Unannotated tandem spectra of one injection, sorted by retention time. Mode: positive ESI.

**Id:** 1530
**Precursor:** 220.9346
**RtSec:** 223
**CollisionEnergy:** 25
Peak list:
mz[203.1760]=10
mz[92.1296]=9
mz[90.9774]=100

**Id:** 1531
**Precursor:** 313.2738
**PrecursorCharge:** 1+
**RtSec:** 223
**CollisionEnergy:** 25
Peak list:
mz[313.2726]=92
mz[186.9119]=100
mz[113.0748]=70
mz[109.1019]=76
mz[82.8687]=92

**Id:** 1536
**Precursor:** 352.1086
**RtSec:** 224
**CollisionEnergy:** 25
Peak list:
mz[106.9532]=7
mz[102.1282]=100
mz[86.0640]=7

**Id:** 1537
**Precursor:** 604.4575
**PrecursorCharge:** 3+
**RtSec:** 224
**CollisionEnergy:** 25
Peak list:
mz[1774.1353]=81
mz[1184.2114]=61
mz[797.7673]=73
mz[537.6526]=65
mz[533.5167]=61
mz[413.7317]=60
mz[297.0065]=62
mz[233.1735]=72
mz[193.8658]=57
mz[175.1328]=92
mz[117.0915]=86
mz[97.4823]=100
mz[79.0851]=59
mz[76.7399]=57

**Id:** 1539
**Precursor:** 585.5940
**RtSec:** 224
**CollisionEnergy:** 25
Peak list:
mz[585.5936]=100
mz[573.3989]=10
mz[312.3247]=25
mz[284.2946]=28
mz[256.2637]=36

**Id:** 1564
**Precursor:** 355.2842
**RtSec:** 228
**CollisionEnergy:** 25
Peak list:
mz[355.2821]=100
mz[168.1567]=26
mz[154.7777]=29
mz[120.6074]=27
mz[103.5679]=27
mz[97.4810]=35
mz[81.0710]=34

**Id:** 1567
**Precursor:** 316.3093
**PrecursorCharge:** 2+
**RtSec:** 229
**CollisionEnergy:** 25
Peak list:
mz[493.4764]=21
mz[492.4730]=62
mz[269.0683]=14
mz[267.8004]=15
mz[266.8925]=100
mz[248.8824]=21
mz[140.1432]=32
mz[100.9516]=13
mz[97.4833]=21

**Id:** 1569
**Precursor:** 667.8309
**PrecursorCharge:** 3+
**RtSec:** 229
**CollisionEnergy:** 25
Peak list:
mz[1377.8750]=47
mz[1121.7563]=38
mz[782.2820]=38
mz[339.0948]=41
mz[252.1909]=37
mz[231.8672]=37
mz[216.8652]=34
mz[212.7730]=34
mz[175.1330]=57
mz[157.1225]=42
mz[117.0913]=44
mz[97.4809]=100

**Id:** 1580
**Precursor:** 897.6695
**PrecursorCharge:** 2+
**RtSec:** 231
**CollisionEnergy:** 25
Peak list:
mz[812.2084]=14
mz[304.2413]=14
mz[233.1749]=34
mz[195.0847]=12
mz[175.1330]=65
mz[157.1219]=24
mz[117.0915]=100
mz[115.0758]=60
mz[108.0864]=38
mz[101.0967]=15
mz[99.0810]=47
mz[97.4820]=35
mz[87.0447]=37
mz[81.0704]=15

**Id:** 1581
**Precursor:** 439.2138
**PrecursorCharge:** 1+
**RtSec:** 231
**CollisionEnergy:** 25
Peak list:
mz[350.0469]=30
mz[253.7685]=26
mz[113.3475]=24
mz[102.1283]=100
mz[98.6392]=27
mz[97.4827]=50
mz[76.5053]=28

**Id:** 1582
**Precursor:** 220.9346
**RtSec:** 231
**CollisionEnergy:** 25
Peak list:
mz[132.7171]=7
mz[117.0716]=5
mz[111.0807]=6
mz[97.4845]=13
mz[97.4790]=7
mz[90.9774]=100

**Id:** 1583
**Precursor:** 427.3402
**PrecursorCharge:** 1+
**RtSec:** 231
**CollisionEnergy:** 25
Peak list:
mz[427.3405]=100
mz[399.7411]=9
mz[388.4709]=6
mz[381.2683]=12
mz[330.8956]=7
mz[154.8725]=7

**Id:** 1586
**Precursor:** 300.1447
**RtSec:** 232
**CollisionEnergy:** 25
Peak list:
mz[300.1449]=100
mz[192.5584]=6
mz[182.1231]=5
mz[109.6425]=5
mz[97.4797]=6
mz[79.3318]=6
mz[79.0369]=6

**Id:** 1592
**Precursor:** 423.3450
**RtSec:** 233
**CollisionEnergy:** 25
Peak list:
mz[423.3447]=100
mz[257.3800]=6
mz[135.5953]=5
mz[111.4320]=5
mz[97.4810]=21
mz[83.3503]=5
mz[82.3499]=6
mz[80.1762]=5

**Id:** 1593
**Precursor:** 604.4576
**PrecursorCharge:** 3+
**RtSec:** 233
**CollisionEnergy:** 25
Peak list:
mz[1473.4614]=24
mz[604.4637]=100
mz[408.3078]=23
mz[273.7589]=18
mz[233.1737]=29
mz[175.1332]=24
mz[169.4329]=21
mz[142.8642]=20
mz[133.3020]=21
mz[130.0406]=19
mz[117.0915]=37
mz[97.4853]=43
mz[97.4793]=42
mz[79.7714]=20

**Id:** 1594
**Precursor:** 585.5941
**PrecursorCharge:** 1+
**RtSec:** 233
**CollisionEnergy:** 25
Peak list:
mz[585.5933]=100
mz[506.8380]=10
mz[403.8110]=8
mz[386.8260]=8
mz[312.3254]=22
mz[292.3126]=8
mz[284.2955]=17
mz[256.2638]=32
mz[238.9244]=7
mz[138.8422]=8
mz[136.0891]=7

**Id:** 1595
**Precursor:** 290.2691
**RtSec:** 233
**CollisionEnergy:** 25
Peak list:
mz[290.2686]=100
mz[242.2475]=9
mz[91.9804]=6

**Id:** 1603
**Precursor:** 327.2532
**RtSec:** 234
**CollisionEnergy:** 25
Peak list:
mz[327.2520]=100
mz[248.7523]=35
mz[133.0860]=54
mz[127.1123]=51
mz[109.1019]=32
mz[95.0859]=50
mz[89.0605]=52
mz[86.0444]=30
mz[81.0705]=36

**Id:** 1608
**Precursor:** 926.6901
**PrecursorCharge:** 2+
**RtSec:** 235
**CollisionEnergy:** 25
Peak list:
mz[1713.2247]=30
mz[1367.0835]=25
mz[1177.6261]=25
mz[1025.8252]=22
mz[921.2066]=23
mz[580.7961]=74
mz[233.1759]=24
mz[175.1329]=52
mz[155.8144]=22
mz[117.0911]=100
mz[115.0753]=52
mz[99.0809]=55
mz[97.4822]=34
mz[87.0445]=35

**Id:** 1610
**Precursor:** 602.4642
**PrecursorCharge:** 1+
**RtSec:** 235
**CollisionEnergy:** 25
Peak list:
mz[602.4636]=100
mz[586.8660]=3
mz[561.0142]=4
mz[496.2386]=4
mz[457.9120]=4
mz[300.2895]=26
mz[262.9236]=5
mz[256.2637]=11
mz[177.7946]=3
mz[124.0826]=3

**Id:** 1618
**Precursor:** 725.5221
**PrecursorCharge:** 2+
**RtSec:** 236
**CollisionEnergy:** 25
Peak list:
mz[745.4135]=33
mz[404.8831]=27
mz[279.5886]=26
mz[177.1126]=28
mz[133.0860]=51
mz[125.1526]=25
mz[117.1275]=21
mz[98.6654]=24
mz[97.4812]=100
mz[89.0604]=64
mz[83.7111]=20

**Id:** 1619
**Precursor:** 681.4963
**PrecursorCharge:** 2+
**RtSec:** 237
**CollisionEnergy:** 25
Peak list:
mz[1223.3867]=33
mz[617.1708]=26
mz[580.8327]=53
mz[580.7404]=56
mz[483.5580]=29
mz[182.3627]=29
mz[167.2626]=27
mz[133.0860]=66
mz[97.4839]=33
mz[89.0600]=100
mz[85.1017]=32
mz[81.5554]=30

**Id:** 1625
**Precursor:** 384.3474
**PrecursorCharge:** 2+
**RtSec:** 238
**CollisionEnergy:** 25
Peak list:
mz[546.3771]=55
mz[338.3430]=79
mz[316.8696]=100
mz[266.8936]=52
mz[262.4111]=56
mz[177.8209]=46
mz[164.3600]=55
mz[109.1019]=80
mz[97.5113]=42
mz[97.4853]=93
mz[97.4793]=97
mz[90.8280]=46
mz[86.6615]=44
mz[75.7536]=41

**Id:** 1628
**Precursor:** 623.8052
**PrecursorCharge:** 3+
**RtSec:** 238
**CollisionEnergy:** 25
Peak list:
mz[1508.8457]=53
mz[1360.2260]=49
mz[1200.4564]=53
mz[592.2696]=39
mz[360.7752]=50
mz[292.3834]=38
mz[175.1329]=65
mz[172.1170]=40
mz[137.1070]=44
mz[117.0915]=100
mz[115.0759]=95
mz[108.0860]=54
mz[97.4830]=89
mz[87.0446]=65

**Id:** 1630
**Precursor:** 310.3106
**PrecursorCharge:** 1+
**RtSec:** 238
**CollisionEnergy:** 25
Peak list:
mz[310.3100]=100
mz[290.8961]=39
mz[227.7714]=38
mz[135.8697]=41
mz[92.8695]=44

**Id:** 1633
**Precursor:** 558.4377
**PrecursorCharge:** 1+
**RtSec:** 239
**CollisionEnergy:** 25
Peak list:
mz[558.4373]=100
mz[256.2635]=58

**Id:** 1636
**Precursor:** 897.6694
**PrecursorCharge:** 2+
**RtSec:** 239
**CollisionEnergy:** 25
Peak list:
mz[1777.4457]=11
mz[1021.5337]=11
mz[912.9718]=12
mz[696.0632]=10
mz[233.1752]=32
mz[175.1327]=51
mz[159.1377]=12
mz[157.1220]=24
mz[117.0914]=100
mz[115.0754]=47
mz[106.7786]=11
mz[101.0967]=20
mz[99.0810]=26
mz[87.0447]=31

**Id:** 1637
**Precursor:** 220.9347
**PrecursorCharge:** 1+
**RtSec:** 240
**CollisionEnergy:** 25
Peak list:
mz[162.1181]=5
mz[95.0861]=6
mz[90.9772]=100

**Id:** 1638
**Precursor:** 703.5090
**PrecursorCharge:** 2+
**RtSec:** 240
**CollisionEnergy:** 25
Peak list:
mz[905.3500]=24
mz[636.3691]=27
mz[587.7210]=27
mz[438.8588]=27
mz[281.5114]=23
mz[258.6556]=25
mz[205.9511]=21
mz[200.0389]=21
mz[134.6105]=21
mz[133.0860]=60
mz[97.4856]=23
mz[97.4803]=44
mz[89.1756]=21
mz[89.0604]=100

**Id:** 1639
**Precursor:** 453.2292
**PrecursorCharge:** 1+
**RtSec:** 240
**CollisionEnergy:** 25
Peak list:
mz[316.8708]=19
mz[266.8928]=11
mz[151.1105]=10
mz[124.0329]=10
mz[102.1284]=100

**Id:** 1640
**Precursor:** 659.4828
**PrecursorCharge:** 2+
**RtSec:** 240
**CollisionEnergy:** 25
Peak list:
mz[1154.9443]=30
mz[1092.5066]=28
mz[1018.8880]=31
mz[656.4208]=27
mz[582.9258]=29
mz[245.2500]=25
mz[232.2471]=26
mz[219.3656]=24
mz[177.1120]=32
mz[140.4130]=23
mz[133.0862]=79
mz[127.5693]=23
mz[106.9395]=24
mz[89.0603]=100

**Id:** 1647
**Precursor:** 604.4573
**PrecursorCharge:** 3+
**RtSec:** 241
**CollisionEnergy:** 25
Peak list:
mz[851.8818]=60
mz[614.6260]=70
mz[312.4645]=54
mz[306.9493]=56
mz[276.2864]=56
mz[257.1361]=50
mz[184.0710]=59
mz[133.4567]=55
mz[133.0873]=69
mz[117.0910]=100
mz[108.0861]=67
mz[97.4809]=85
mz[82.1835]=49

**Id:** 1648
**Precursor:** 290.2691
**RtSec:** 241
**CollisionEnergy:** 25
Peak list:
mz[290.2682]=100
mz[242.2481]=18
mz[202.8716]=5

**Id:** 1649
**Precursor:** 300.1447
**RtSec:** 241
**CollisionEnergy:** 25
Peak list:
mz[300.1449]=100
mz[244.2415]=4
mz[234.2724]=4
mz[164.9295]=7
mz[80.9644]=4

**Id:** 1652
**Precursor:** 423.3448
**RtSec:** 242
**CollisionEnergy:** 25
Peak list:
mz[423.3436]=100
mz[355.3502]=33
mz[349.1194]=32
mz[165.3464]=30
mz[97.4843]=47
mz[97.4774]=36

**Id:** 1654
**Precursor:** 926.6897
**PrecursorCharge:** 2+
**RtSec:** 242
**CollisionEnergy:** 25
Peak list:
mz[1618.2894]=24
mz[767.9509]=23
mz[283.0161]=23
mz[233.1744]=60
mz[211.6859]=21
mz[175.1327]=74
mz[157.1227]=58
mz[117.0913]=100
mz[115.0755]=87
mz[108.0861]=50
mz[101.0966]=37
mz[99.0812]=38
mz[97.4797]=30
mz[87.0448]=53

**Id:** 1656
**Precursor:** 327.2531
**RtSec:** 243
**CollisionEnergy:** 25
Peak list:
mz[327.2518]=100
mz[309.7803]=36
mz[219.1347]=33
mz[127.1119]=41
mz[115.8952]=30
mz[89.0604]=51

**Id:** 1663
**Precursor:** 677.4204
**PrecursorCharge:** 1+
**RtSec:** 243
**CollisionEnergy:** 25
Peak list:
mz[580.7845]=83
mz[580.6981]=24
mz[500.3781]=33
mz[335.1060]=75
mz[315.3646]=27
mz[236.7656]=26
mz[220.0423]=26
mz[217.0642]=100
mz[211.1727]=21
mz[172.1966]=24
mz[170.9354]=22
mz[160.0428]=64
mz[116.0710]=38
mz[96.9204]=25

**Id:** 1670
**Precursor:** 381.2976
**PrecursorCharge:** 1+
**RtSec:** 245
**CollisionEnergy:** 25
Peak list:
mz[381.3003]=100
mz[259.1547]=15
mz[103.3981]=15
mz[97.4856]=25
mz[97.4803]=31

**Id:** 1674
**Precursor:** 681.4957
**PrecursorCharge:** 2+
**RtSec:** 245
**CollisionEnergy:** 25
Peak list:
mz[601.1867]=22
mz[580.7629]=90
mz[177.1119]=26
mz[173.9257]=23
mz[136.5515]=21
mz[133.0860]=38
mz[97.4834]=38
mz[89.0603]=100

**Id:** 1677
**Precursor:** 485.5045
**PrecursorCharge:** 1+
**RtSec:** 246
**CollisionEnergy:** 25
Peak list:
mz[485.5044]=16
mz[256.2635]=100

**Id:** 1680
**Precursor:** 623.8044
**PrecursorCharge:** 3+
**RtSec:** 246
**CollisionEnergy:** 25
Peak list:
mz[685.0319]=62
mz[607.2182]=60
mz[519.3080]=62
mz[261.0916]=56
mz[233.1753]=100
mz[177.7063]=58
mz[175.1330]=75
mz[151.9599]=58
mz[146.2570]=61
mz[117.0920]=85
mz[115.0762]=69
mz[97.4855]=89
mz[97.4792]=95
mz[87.0449]=54

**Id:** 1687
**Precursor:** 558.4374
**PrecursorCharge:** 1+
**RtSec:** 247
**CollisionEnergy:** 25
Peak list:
mz[558.4372]=100
mz[256.2635]=56
mz[88.0764]=2

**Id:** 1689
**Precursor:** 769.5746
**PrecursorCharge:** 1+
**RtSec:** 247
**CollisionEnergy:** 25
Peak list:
mz[769.5741]=100
mz[463.3208]=2
mz[429.2726]=2
mz[329.2429]=5
mz[131.0439]=1

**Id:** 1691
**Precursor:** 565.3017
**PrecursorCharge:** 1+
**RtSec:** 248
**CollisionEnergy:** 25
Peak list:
mz[367.0091]=34
mz[303.1810]=68
mz[237.0983]=34
mz[229.8801]=37
mz[214.1850]=30
mz[129.0551]=100

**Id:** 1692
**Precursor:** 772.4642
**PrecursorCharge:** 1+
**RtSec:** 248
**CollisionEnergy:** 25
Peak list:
mz[602.8855]=23
mz[334.0286]=24
mz[191.9747]=19
mz[184.0728]=49
mz[159.9804]=20
mz[119.0856]=100
mz[119.0781]=20
mz[96.0051]=23

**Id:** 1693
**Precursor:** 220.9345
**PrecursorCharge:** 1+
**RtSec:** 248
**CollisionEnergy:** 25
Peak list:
mz[90.9772]=100

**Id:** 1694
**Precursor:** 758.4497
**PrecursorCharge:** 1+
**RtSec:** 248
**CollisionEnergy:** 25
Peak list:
mz[650.4496]=5
mz[620.9888]=7
mz[568.6926]=6
mz[528.9043]=6
mz[412.3325]=5
mz[303.1793]=7
mz[285.7658]=6
mz[184.0734]=9
mz[133.0653]=7
mz[119.0859]=100
mz[82.9569]=5

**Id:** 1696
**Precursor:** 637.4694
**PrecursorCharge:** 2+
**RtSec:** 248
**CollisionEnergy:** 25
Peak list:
mz[873.4876]=25
mz[731.8278]=24
mz[580.5696]=55
mz[580.4846]=46
mz[560.6909]=23
mz[507.7562]=24
mz[330.3727]=24
mz[293.8171]=24
mz[177.1115]=31
mz[144.3347]=23
mz[133.0861]=82
mz[117.0910]=37
mz[97.4821]=38
mz[89.0602]=100

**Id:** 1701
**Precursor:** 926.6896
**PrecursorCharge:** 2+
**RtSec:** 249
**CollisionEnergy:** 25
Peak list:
mz[1530.1866]=14
mz[994.5026]=12
mz[291.2152]=13
mz[233.1754]=21
mz[175.1328]=71
mz[157.1223]=23
mz[137.1066]=11
mz[117.0913]=100
mz[115.0760]=47
mz[108.0863]=23
mz[101.0966]=22
mz[99.0809]=28
mz[97.4823]=22
mz[87.0447]=32

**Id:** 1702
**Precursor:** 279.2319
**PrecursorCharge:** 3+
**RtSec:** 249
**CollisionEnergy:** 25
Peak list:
mz[623.9161]=14
mz[444.1396]=11
mz[279.2318]=93
mz[261.2210]=20
mz[141.1271]=12
mz[135.1169]=15
mz[135.0802]=11
mz[121.1017]=23
mz[97.4835]=17
mz[97.1016]=11
mz[95.0863]=14
mz[93.0706]=12
mz[81.0706]=19
mz[80.9486]=100

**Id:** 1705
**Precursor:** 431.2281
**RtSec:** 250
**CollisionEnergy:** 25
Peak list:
mz[158.9648]=100
mz[99.9927]=66
mz[90.9774]=69
mz[88.8698]=77

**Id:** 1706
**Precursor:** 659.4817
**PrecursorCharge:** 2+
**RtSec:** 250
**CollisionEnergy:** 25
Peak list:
mz[1088.8127]=40
mz[862.1713]=41
mz[777.6654]=32
mz[520.3374]=33
mz[511.1481]=29
mz[485.1452]=34
mz[473.5820]=35
mz[190.8044]=29
mz[133.0864]=54
mz[109.7893]=30
mz[97.4810]=64
mz[97.3473]=31
mz[89.0603]=100
mz[85.1015]=40

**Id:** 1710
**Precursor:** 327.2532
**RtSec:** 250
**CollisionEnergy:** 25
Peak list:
mz[327.2524]=100
mz[322.8365]=49
mz[251.1607]=44
mz[127.1119]=78
mz[123.9594]=41
mz[100.1224]=48
mz[89.0603]=64
mz[81.0706]=66

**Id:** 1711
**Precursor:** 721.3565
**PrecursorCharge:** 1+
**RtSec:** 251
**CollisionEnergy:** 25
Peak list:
mz[721.3558]=100
mz[705.0688]=4
mz[97.4825]=17
mz[90.5041]=4
mz[87.3622]=3
mz[80.1502]=5
mz[77.6345]=3

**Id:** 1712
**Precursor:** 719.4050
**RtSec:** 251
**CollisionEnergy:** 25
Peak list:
mz[492.8795]=27
mz[270.2520]=27
mz[269.7142]=28
mz[120.0893]=40
mz[119.0860]=100
mz[100.9940]=24

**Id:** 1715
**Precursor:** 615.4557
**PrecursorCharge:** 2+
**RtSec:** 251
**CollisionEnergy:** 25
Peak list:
mz[1130.0878]=55
mz[352.7666]=49
mz[279.2392]=46
mz[167.1301]=47
mz[133.0859]=100
mz[132.5027]=38
mz[97.4822]=78
mz[89.0603]=95

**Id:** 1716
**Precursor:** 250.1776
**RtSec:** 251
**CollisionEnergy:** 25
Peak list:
mz[250.1785]=100
mz[241.9879]=12
mz[84.0381]=9

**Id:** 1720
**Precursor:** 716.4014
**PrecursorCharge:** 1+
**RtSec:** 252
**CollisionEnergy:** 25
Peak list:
mz[303.1810]=8
mz[237.0973]=3
mz[133.0650]=5
mz[129.0550]=4
mz[119.0859]=100
mz[111.0446]=4
mz[91.0549]=3

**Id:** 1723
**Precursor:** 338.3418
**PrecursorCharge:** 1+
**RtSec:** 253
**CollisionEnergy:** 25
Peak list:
mz[338.3408]=100
mz[321.3155]=26
mz[303.3038]=29
mz[156.1391]=14
mz[135.1171]=20
mz[111.1173]=28
mz[111.0807]=13
mz[109.1018]=34
mz[100.0762]=14
mz[97.1018]=35
mz[95.0863]=13
mz[88.1126]=73
mz[83.0862]=30
mz[81.0704]=19

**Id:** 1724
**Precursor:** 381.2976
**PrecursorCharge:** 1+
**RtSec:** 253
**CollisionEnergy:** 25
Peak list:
mz[381.2972]=100
mz[342.4170]=11
mz[275.7338]=12
mz[172.9316]=12

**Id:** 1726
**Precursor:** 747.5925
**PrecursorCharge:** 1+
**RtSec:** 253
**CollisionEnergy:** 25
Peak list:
mz[747.5954]=100
mz[688.1581]=8
mz[494.6883]=7
mz[393.1745]=7
mz[265.8528]=8
mz[120.0896]=8
mz[119.0858]=16
mz[108.9361]=8
mz[83.0659]=8

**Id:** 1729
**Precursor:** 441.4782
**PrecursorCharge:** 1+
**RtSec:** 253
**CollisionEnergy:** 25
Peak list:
mz[441.4770]=72
mz[256.2637]=100
mz[247.8640]=10
mz[230.2469]=44
mz[212.2370]=52
mz[188.8676]=10
mz[135.0892]=9

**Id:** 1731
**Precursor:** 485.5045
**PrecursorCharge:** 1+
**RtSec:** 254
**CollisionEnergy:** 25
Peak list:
mz[485.5044]=16
mz[284.2950]=5
mz[256.2635]=100
mz[228.2322]=4

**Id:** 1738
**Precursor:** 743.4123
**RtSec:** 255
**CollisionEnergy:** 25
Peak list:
mz[303.1812]=10
mz[289.4073]=9
mz[241.3819]=8
mz[137.2442]=8
mz[119.0857]=100
mz[111.0438]=8
mz[97.4839]=31
mz[81.4974]=7
mz[76.8525]=7

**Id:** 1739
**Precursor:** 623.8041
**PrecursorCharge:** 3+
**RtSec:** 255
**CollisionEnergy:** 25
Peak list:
mz[1853.4904]=24
mz[1673.9789]=22
mz[711.6959]=21
mz[291.2164]=21
mz[233.1746]=56
mz[175.1336]=77
mz[137.1070]=21
mz[117.0911]=100
mz[115.0759]=54
mz[101.0967]=29
mz[97.4821]=38
mz[87.0449]=33
mz[83.3070]=17
mz[75.1816]=17

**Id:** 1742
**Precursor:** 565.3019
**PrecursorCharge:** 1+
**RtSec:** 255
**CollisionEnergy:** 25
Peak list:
mz[303.1795]=100
mz[129.0554]=91
mz[111.0447]=55
mz[83.0498]=46
mz[79.9802]=33
mz[76.0780]=34

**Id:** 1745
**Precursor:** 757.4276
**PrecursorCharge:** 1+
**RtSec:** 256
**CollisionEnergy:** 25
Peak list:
mz[341.7560]=100
mz[240.2537]=90
mz[232.9514]=84
mz[145.0339]=79
mz[133.9278]=86
mz[90.0504]=81

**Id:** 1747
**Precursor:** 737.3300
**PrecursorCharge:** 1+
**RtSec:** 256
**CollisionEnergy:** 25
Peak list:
mz[737.3322]=100
mz[731.6096]=5
mz[685.5629]=6
mz[401.7860]=6
mz[178.0552]=5
mz[125.9152]=5
mz[88.1052]=5
mz[81.9255]=8

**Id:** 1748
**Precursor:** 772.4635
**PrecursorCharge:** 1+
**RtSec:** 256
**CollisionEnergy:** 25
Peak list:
mz[616.3292]=24
mz[494.6610]=24
mz[460.2179]=27
mz[326.6954]=24
mz[296.7851]=25
mz[184.0733]=49
mz[148.9481]=23
mz[119.0858]=100
mz[97.9915]=23

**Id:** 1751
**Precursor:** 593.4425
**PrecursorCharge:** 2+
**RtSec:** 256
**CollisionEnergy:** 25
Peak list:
mz[607.5851]=28
mz[584.9091]=26
mz[580.7600]=100
mz[339.2352]=27
mz[297.6155]=25
mz[177.1117]=31
mz[165.2015]=23
mz[165.0305]=24
mz[152.6586]=24
mz[133.0856]=44
mz[103.1267]=26
mz[97.4814]=46
mz[89.0600]=72
mz[88.3290]=26

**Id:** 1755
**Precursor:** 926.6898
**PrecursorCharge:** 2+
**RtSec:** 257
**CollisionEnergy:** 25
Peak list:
mz[1213.0189]=14
mz[1159.6742]=12
mz[251.1832]=12
mz[233.1741]=26
mz[175.1333]=83
mz[157.1221]=23
mz[117.0913]=100
mz[115.0757]=44
mz[108.0863]=27
mz[101.0966]=19
mz[99.0811]=39
mz[97.4844]=17
mz[87.0447]=48
mz[85.2663]=11

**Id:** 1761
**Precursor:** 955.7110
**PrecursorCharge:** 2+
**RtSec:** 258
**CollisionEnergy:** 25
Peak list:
mz[1876.9329]=22
mz[1858.2635]=24
mz[1665.6783]=19
mz[1062.1603]=19
mz[233.1749]=19
mz[175.1330]=60
mz[157.1226]=31
mz[117.0915]=100
mz[115.0760]=42
mz[108.0861]=25
mz[101.0966]=24
mz[99.0809]=27
mz[97.4845]=50
mz[87.0446]=39

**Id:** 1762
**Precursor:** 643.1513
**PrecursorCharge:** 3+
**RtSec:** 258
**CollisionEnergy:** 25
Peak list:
mz[1150.9169]=46
mz[580.5920]=86
mz[580.4982]=100
mz[510.4595]=45
mz[370.1618]=50
mz[235.1003]=47
mz[175.1328]=76
mz[166.1285]=53
mz[117.0915]=98
mz[108.0856]=66
mz[98.2354]=51
mz[97.4812]=72
mz[97.1247]=46
mz[93.9312]=45

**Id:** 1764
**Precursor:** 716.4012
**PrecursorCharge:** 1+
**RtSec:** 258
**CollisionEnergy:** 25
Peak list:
mz[303.1806]=8
mz[271.1377]=2
mz[269.1216]=2
mz[237.0972]=3
mz[133.0650]=5
mz[129.0547]=3
mz[119.0859]=100
mz[111.0442]=3
mz[83.0496]=2

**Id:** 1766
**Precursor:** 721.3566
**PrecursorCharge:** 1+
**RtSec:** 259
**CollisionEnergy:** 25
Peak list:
mz[721.3565]=100
mz[591.4941]=1
mz[400.6547]=2
mz[335.6613]=1
mz[184.9847]=1
mz[116.0098]=1

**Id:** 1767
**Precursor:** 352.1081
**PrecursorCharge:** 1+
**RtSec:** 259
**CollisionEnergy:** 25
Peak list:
mz[224.8348]=5
mz[102.1283]=100
mz[75.0920]=4

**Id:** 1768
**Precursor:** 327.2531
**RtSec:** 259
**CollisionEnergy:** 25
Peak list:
mz[327.2524]=100
mz[167.8471]=35
mz[127.1124]=52
mz[109.1018]=61

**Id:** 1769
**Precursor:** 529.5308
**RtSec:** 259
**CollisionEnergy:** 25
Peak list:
mz[324.6883]=11
mz[284.2955]=86
mz[272.8251]=9
mz[256.2634]=100
mz[184.0729]=19
mz[156.1111]=10
mz[132.9529]=9
mz[104.1079]=17

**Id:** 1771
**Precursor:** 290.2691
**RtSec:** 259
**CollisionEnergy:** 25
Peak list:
mz[290.2677]=100
mz[242.2472]=11
mz[167.7894]=6
mz[165.8456]=6
mz[122.0815]=9
mz[114.0747]=6
mz[106.0383]=6
mz[90.9770]=8

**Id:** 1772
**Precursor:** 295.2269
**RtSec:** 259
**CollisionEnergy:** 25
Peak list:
mz[295.2257]=67
mz[277.2158]=62
mz[266.8935]=100
mz[190.7994]=38
mz[164.9209]=88
mz[115.1354]=35
mz[102.1317]=36
mz[80.9481]=42

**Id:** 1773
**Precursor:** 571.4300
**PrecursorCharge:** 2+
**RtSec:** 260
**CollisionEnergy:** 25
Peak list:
mz[580.7868]=74
mz[580.6927]=74
mz[544.2952]=40
mz[382.7553]=41
mz[245.8430]=37
mz[198.6911]=42
mz[179.3659]=36
mz[177.1113]=40
mz[148.3880]=37
mz[134.0543]=39
mz[133.0862]=91
mz[97.4817]=47
mz[89.0605]=100
mz[76.0693]=40

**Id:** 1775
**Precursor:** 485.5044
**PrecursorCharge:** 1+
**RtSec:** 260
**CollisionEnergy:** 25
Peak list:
mz[485.5046]=17
mz[312.3867]=3
mz[284.2948]=13
mz[283.8549]=3
mz[256.2635]=100
mz[228.2321]=21
mz[200.2025]=4
mz[173.9682]=3
mz[118.9196]=3

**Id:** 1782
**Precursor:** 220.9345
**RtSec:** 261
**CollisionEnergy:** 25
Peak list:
mz[189.0768]=9
mz[160.8706]=9
mz[90.9774]=100

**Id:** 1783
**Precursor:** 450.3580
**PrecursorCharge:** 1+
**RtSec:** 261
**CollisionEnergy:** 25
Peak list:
mz[233.5604]=42
mz[97.4821]=100
mz[97.2418]=33
mz[81.7201]=34
mz[75.2458]=36

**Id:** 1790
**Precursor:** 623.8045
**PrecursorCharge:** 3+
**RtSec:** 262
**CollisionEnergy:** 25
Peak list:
mz[876.3672]=46
mz[693.7699]=36
mz[595.0761]=34
mz[576.4951]=37
mz[564.9782]=38
mz[551.0465]=38
mz[391.8596]=37
mz[375.7619]=34
mz[203.5899]=35
mz[175.1341]=55
mz[118.8284]=31
mz[117.0917]=54
mz[108.0853]=35
mz[97.4794]=100

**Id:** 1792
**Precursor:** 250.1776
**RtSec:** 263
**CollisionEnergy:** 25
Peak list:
mz[250.1784]=100
mz[197.1050]=9
mz[180.1268]=9
mz[178.2314]=10
mz[158.8920]=9

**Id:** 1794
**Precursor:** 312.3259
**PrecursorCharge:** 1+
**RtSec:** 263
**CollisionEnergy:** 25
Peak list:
mz[312.3261]=100
mz[187.3120]=5
mz[153.8715]=6
mz[97.4825]=11
mz[87.8694]=5

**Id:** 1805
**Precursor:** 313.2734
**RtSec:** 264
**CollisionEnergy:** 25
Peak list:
mz[313.2727]=100
mz[186.9116]=77
mz[95.0860]=48
mz[81.0705]=41

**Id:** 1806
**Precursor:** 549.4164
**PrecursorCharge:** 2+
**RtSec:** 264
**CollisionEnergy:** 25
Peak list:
mz[692.4055]=49
mz[580.6716]=100
mz[284.0413]=45
mz[177.1120]=64
mz[133.0867]=60
mz[132.6103]=50
mz[129.0064]=49
mz[99.2155]=46
mz[97.4835]=66
mz[89.0601]=51
mz[86.9472]=45
mz[86.0471]=51

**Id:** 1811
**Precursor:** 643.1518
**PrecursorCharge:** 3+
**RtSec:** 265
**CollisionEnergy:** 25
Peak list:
mz[1066.6013]=29
mz[582.4549]=22
mz[436.8651]=23
mz[372.1093]=24
mz[291.2162]=27
mz[233.1743]=62
mz[175.1330]=92
mz[152.4514]=25
mz[117.0916]=100
mz[115.0757]=49
mz[108.0860]=37
mz[101.0965]=34
mz[97.4811]=31
mz[87.0448]=35

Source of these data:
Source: Homo sapiens
Mass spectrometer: Thermo Q Exactive Orbitrap
Extract: methanol-chloroform lipid extraction
Medium: DMEM with 10% fetal bovine serum
Genotype: STBD1 knockdown (shSTBD1)
Method: positive ion mode
Material: renal cancer cells
Strain: RCC4
Data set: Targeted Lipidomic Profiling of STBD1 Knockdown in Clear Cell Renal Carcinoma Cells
